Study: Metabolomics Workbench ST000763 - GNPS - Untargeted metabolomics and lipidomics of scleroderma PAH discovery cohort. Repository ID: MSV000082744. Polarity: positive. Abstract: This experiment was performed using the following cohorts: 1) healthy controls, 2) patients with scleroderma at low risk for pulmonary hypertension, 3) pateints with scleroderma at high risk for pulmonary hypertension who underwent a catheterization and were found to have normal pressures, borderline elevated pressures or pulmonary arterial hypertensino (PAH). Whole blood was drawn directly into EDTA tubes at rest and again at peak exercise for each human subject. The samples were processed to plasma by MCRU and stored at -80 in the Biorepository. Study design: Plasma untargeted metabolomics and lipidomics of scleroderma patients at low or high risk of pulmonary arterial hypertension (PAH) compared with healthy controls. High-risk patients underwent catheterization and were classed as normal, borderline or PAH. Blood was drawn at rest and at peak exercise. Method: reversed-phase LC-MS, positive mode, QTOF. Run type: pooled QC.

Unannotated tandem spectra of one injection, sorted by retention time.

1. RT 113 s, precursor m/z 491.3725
117.0112 0.05
147.0213 0.04
165.0313 0.07
183.0424 0.14
229.0030 0.42
379.1074 0.09
435.1711 1.00
491.3689 0.05

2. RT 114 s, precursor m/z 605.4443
325.2127 1.00
485.2937 0.04
518.2673 0.05
605.4405 0.37

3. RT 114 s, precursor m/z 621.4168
59.0636 0.01
100.1110 0.01
101.1096 0.01
184.0733 0.05
213.0520 0.03
259.0067 0.03
260.0114 0.01
341.1901 0.01
410.1209 0.01
465.1756 0.07
466.1843 0.14
521.2446 0.01
522.2441 0.03
522.2677 0.01
522.3564 0.09
522.4312 0.01
561.3008 0.02
561.3823 0.01
619.4399 0.01
621.4209 1.00

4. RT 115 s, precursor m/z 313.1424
91.0548 0.94
121.0260 0.11
149.0231 1.00
205.0865 0.25
220.1226 0.05
235.1414 0.18
313.1463 0.57

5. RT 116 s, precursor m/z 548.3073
104.1082 0.10
119.0858 0.26
133.0641 0.06
184.0732 0.28
263.1267 0.07
307.1180 0.04
397.2003 0.10
411.1807 0.04
447.1904 0.07
489.2375 0.26
503.2534 0.11
530.3613 0.10
531.2745 1.00
548.3131 0.85

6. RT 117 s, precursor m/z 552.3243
88.1119 0.50
100.1145 0.11
119.0884 0.07
120.0894 0.10
229.0012 0.07
235.1527 0.21
237.1604 0.27
331.1366 0.12
371.1013 0.18
387.9111 0.18
451.1688 0.36
455.1191 0.43
455.1396 0.76
492.1606 0.81
499.3951 0.36
511.1984 0.57
517.3829 0.16
517.4069 0.36
535.3006 1.00
535.3882 0.26

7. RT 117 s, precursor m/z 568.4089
184.0734 0.12
492.3445 0.08
510.3557 1.00
568.4086 0.14

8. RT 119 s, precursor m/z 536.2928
183.0409 0.09
183.0554 0.04
184.0717 0.04
229.0048 0.21
273.2085 0.04
277.2187 0.11
379.1082 0.09
379.1227 0.03
415.1914 0.03
417.1666 0.05
434.1553 0.20
435.1669 1.00
439.1625 0.11
455.3727 0.05
473.2378 0.04
476.2408 0.05
476.2655 0.06
478.2064 0.04
491.2330 0.23
501.3913 0.12
503.1013 0.05
519.4074 0.12
536.2860 0.49

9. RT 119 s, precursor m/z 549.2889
119.0858 0.24
120.0891 0.08
133.0645 0.04
263.1270 0.05
264.1332 0.05
377.0900 0.05
397.2029 0.03
398.2044 0.07
412.1837 0.04
433.1570 0.04
489.2169 0.06
532.2779 1.00

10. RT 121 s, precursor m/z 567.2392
59.0625 0.12
184.0760 0.02
213.0496 0.02
403.2949 0.03
447.2810 0.09
466.1765 0.11
507.3303 0.05
526.2289 0.04
526.2537 0.02
565.4217 0.04
567.2405 1.00

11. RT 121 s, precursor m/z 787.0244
104.1058 0.03
473.2650 0.29
510.3543 0.09
510.3704 0.05
511.3513 0.11
521.8536 0.03
532.3394 1.00
533.3375 0.12

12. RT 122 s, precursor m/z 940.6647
239.1479 0.03
421.3536 0.07
438.3824 0.22
473.2669 0.07
532.3367 1.00
589.3234 0.03
940.6535 0.51

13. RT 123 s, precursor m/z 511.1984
86.0984 0.03
104.1082 0.19
105.1115 0.05
124.9994 0.05
184.0730 0.86
185.0770 0.21
328.2930 0.09
455.1353 0.42
492.3426 0.05
493.3487 0.42
511.1967 1.00

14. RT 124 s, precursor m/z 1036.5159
119.0862 0.04
397.2018 0.07
411.1813 0.04
531.2740 1.00
548.2996 0.40
1036.5135 0.30

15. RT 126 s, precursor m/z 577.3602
88.1136 0.07
119.0863 0.33
120.0897 0.12
133.0646 0.09
263.1285 0.11
264.1315 0.07
307.1187 0.03
397.2007 0.06
398.2033 0.13
411.1800 0.03
412.1838 0.06
531.2733 0.08
532.2773 1.00

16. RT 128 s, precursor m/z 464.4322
88.0756 0.03
88.1138 0.32
121.1055 0.04
155.0114 0.04
171.1377 1.00
223.1733 0.06
292.3014 0.72
303.1878 0.03
310.3106 0.47
383.3280 0.05
390.2758 0.13
401.3340 0.06
401.3485 0.07
404.1980 0.03
411.3260 0.10
428.3628 0.03
429.3360 0.22
431.0721 0.04
446.3051 0.49
446.3629 0.03
447.3474 0.21
462.8350 0.05
464.4294 0.38

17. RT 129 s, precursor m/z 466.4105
119.0853 0.02
133.0892 0.02
171.1406 0.02
207.1724 0.02
213.1631 0.02
239.1491 0.13
279.2426 0.02
305.2455 0.02
334.2070 0.01
345.2144 0.02
346.2147 0.04
365.1481 0.02
385.3443 0.05
389.3331 0.06
395.3155 0.02
395.3354 0.02
403.3578 0.20
406.1861 0.03
406.2191 0.02
413.3405 0.29
421.3523 0.04
425.1311 0.01
430.3461 0.02
431.3531 0.37
448.3146 0.02
449.2860 0.01
449.3610 0.34
466.4089 1.00

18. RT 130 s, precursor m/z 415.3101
295.1949 1.00
355.2163 0.17

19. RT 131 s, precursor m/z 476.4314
100.1136 0.23
295.1946 0.47
295.2593 0.04
296.1984 1.00
355.2144 0.09
356.2202 0.32
356.2561 0.06
416.2697 0.05
416.3051 0.03
476.4303 0.99

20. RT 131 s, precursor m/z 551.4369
119.0856 0.12
120.0888 0.08
121.0912 0.03
133.0658 0.04
264.1338 0.03
295.1946 1.00
399.2055 0.03
533.2889 0.03
534.2835 0.89
551.4362 0.78

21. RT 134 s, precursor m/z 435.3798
57.0802 0.04
59.0643 0.39
59.0759 0.05
80.9505 0.04
82.9912 0.04
100.1162 0.07
135.0196 0.11
147.0179 0.17
151.1040 0.09
159.0238 0.06
165.0295 0.34
183.0394 0.15
183.0447 0.46
184.0734 0.10
229.0037 1.00
251.1064 0.15
296.2013 0.04
315.1656 0.04
352.1859 0.26
352.2079 0.07
377.1955 0.39
377.3006 0.05
379.1040 0.25
393.2307 0.19
399.3389 0.23
417.3351 0.49

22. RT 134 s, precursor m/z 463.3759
59.0654 0.03
100.1099 0.02
207.0327 0.01
223.0602 0.05
223.0707 0.02
281.0509 0.03
297.0910 0.01
343.1325 0.10
343.1526 0.03
355.0523 0.02
355.0656 0.01
362.2183 0.05
364.1886 0.01
380.2278 0.08
403.1609 0.09
419.3263 0.05
445.3624 0.04
446.1178 0.07
463.3782 1.00

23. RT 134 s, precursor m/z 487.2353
133.0400 0.01
149.0353 0.02
151.0542 0.06
184.0753 0.01
217.0984 0.10
225.0672 0.01
235.1092 0.26
281.0735 0.19
430.0880 0.11
446.1126 0.04
487.2345 1.00

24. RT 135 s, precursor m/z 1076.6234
487.2847 0.09
531.2782 0.13
546.3269 0.05
546.3547 1.00
1016.6349 0.08
1032.5468 0.06
1076.6354 0.11

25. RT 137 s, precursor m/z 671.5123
59.0656 0.08
100.1126 0.11
104.1095 0.07
140.1209 0.09
141.1112 0.10
141.1403 0.11
143.1565 0.06
219.1727 0.07
295.1927 0.69
311.2539 0.08
355.2048 0.08
543.3185 0.05
543.3430 0.15
551.4396 1.00
556.3892 0.22
589.4270 0.23
611.3452 0.15
611.3961 0.26
611.4272 0.19
611.4742 0.28
611.5045 0.11
633.4440 0.26
635.2623 0.15
635.4384 0.15
635.4569 0.07
653.5056 0.09
654.3195 0.09
662.3807 0.05

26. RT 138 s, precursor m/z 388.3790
83.0511 0.03
83.0872 0.08
100.1138 1.00
101.0619 0.04
129.0551 0.10
259.1886 0.07
346.2082 0.04
353.3455 0.04
371.2235 0.11
371.3126 0.15
388.3781 0.83

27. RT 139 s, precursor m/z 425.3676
59.0625 0.07
71.0887 0.11
100.1070 0.06
100.1131 0.31
101.1136 0.06
133.0897 0.07
208.1695 0.09
239.1461 0.44
239.1642 0.15
240.1480 0.19
305.2242 0.33
305.2387 0.49
324.1401 0.11
326.2896 1.00
365.2606 0.21
365.3006 0.12
389.3389 0.12
407.3537 0.51
408.3428 0.06

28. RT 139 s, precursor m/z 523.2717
59.0639 0.13
184.0729 0.06
403.2110 0.44
445.4036 0.01
463.2129 0.21
469.3885 0.03
523.2715 1.00

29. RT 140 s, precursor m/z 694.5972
83.0860 0.01
100.1131 0.14
184.0743 0.02
279.2310 0.01
559.4637 0.01
577.4800 0.01
579.5344 0.19
634.4421 0.09
636.4254 0.02
677.5173 0.01
692.3908 0.01
694.5975 1.00

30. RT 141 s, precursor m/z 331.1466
91.0547 0.02
92.0613 0.02
98.9848 0.07
131.0829 0.03
147.0790 0.04
149.0255 0.06
150.0235 0.05
174.9935 0.02
176.9889 0.04
205.0777 0.03
205.1021 0.07
206.0878 0.05
220.1237 0.60
221.1011 0.02
223.1484 0.06
225.0686 0.06
234.1431 0.04
235.1481 0.69
236.1235 0.08
237.1638 0.02
251.1492 0.07
281.1119 0.04
314.1488 0.07
331.1460 1.00

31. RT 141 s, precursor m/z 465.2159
119.0875 0.13
131.0856 0.06
165.0459 0.03
195.1099 0.04
197.0767 0.06
208.1257 0.03
219.1223 0.06
220.1267 0.39
223.1492 0.22
225.0723 0.09
235.1488 0.96
237.1666 0.23
281.1119 0.17
299.1216 0.05
313.1304 0.04
331.1458 1.00
361.2147 0.07
465.2192 0.29

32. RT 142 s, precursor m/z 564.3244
100.1131 0.03
104.1075 0.02
119.0834 0.02
208.1217 0.01
216.1748 0.01
220.1250 0.06
223.1513 0.04
225.0671 0.03
235.1490 0.28
237.1628 0.05
282.1625 0.02
299.1190 0.02
313.1352 0.04
323.2197 0.03
331.1470 0.40
422.7891 0.03
423.2841 0.03
465.2144 0.08
504.2282 0.01
505.2565 0.08
519.3970 0.01
523.1927 0.06
529.4100 0.03
546.3427 0.02
547.4731 0.02
564.3255 1.00

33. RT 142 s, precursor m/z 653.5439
59.0640 0.14
104.1116 0.01
123.0909 0.01
184.0726 0.03
371.2314 0.05
373.1849 0.01
524.3851 0.02
525.3757 0.03
579.2177 0.01
636.2896 0.05
653.5472 1.00

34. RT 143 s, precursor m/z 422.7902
104.1065 0.06
112.9903 0.08
118.9168 0.03
118.9255 0.02
124.9983 0.03
162.9462 0.11
181.0172 0.02
184.0733 0.39
192.9568 0.09
222.0197 0.05
223.1073 0.02
224.0996 0.03
236.9856 0.06
240.1004 0.13
243.1212 0.03
296.0563 0.12
321.2090 0.58
321.2444 0.05
322.2102 0.02
323.2208 0.39
362.2436 0.02
381.2392 0.08
422.7902 1.00

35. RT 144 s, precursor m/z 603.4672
321.2097 1.00
603.4661 0.74

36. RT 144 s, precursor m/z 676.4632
184.0725 0.18
557.1638 0.06
616.1769 1.00

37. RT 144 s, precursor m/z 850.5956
465.2345 0.17
487.2773 0.14
546.3516 0.71
568.3324 0.08
850.5895 1.00

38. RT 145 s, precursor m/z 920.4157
546.3541 0.12
594.1682 0.12
638.1539 1.00
656.1783 0.04
920.4126 0.95

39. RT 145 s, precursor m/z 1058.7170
104.1049 0.01
184.0774 0.01
487.2776 0.02
524.3685 0.06
525.3721 0.01
527.3881 0.01
546.3495 0.08
562.3423 0.01
797.0364 0.01
1047.7384 0.17
1048.7463 0.01
1058.7175 1.00

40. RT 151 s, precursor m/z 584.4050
203.1417 0.03
219.1745 1.00
220.1779 0.78

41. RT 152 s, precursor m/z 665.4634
83.0869 0.01
100.1140 0.22
184.0744 0.06
185.0698 0.01
219.1682 0.02
220.1772 0.02
446.1516 0.01
446.1648 0.04
447.1611 0.07
513.1641 0.01
581.2526 0.03
582.2429 0.06
605.2117 0.02
605.4305 0.01
635.3543 0.03
637.2695 0.01
637.3092 0.04
638.3004 0.04
638.3224 0.02
654.3201 0.03
655.3553 0.02
659.2899 0.06
665.4596 1.00

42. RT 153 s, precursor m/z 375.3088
57.0690 0.06
71.0498 0.03
119.0743 0.06
256.9745 0.07
315.2321 0.14
357.3025 1.00

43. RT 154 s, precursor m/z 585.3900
203.1440 0.02
205.1505 0.02
219.1749 0.50
220.1779 0.52
221.1802 0.32
371.2297 0.04
525.1835 0.04
525.1948 0.02
568.3396 0.03
568.4136 0.05
585.3903 1.00

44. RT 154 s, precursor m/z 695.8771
59.0637 0.14
100.1129 0.07
525.1812 0.08
526.1913 0.04
580.5422 0.04
581.2373 0.30
582.2432 0.22
637.3046 1.00
638.3113 0.74
639.2962 0.04
639.3322 0.03
654.3044 0.05
654.3325 0.20
655.3409 0.16
656.2714 0.06
657.2950 0.03
687.2884 0.07
695.8717 0.10

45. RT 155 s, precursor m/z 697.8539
525.1807 0.04
581.2405 0.23
582.2455 0.04
637.3021 1.00
638.3065 0.23
659.2811 0.52
697.8499 0.08

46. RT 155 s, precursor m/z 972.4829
581.2440 0.14
637.3052 1.00
654.3323 0.31
972.4814 0.22

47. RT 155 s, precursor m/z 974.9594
581.2423 0.13
637.3052 1.00
638.3086 0.11
639.3122 0.07
640.3139 0.04
654.3329 0.18
659.2885 0.68
966.4456 0.05
974.9591 0.67

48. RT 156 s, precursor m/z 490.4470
83.0882 0.02
100.1121 0.28
195.1257 0.01
309.2141 0.06
310.2139 0.12
311.2280 0.01
369.2308 0.02
370.2328 0.04
370.2670 0.01
391.3387 0.02
430.2582 0.01
430.2798 0.03
488.9024 0.01
490.4469 1.00

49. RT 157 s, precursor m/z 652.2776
184.0685 0.09
579.2154 0.04
579.2477 0.06
635.2902 1.00
637.3153 0.06

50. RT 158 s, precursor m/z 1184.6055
397.2009 0.06
531.2742 1.00
548.2998 0.09
637.3050 0.12
654.3329 0.04
1184.5984 0.44

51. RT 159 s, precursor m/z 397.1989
102.0916 0.02
107.0870 0.04
119.0845 0.38
133.0637 0.09
133.0993 0.04
135.0822 0.07
143.0840 0.02
207.0975 0.02
216.9493 0.02
263.1248 0.34
315.2294 0.08
397.2044 1.00
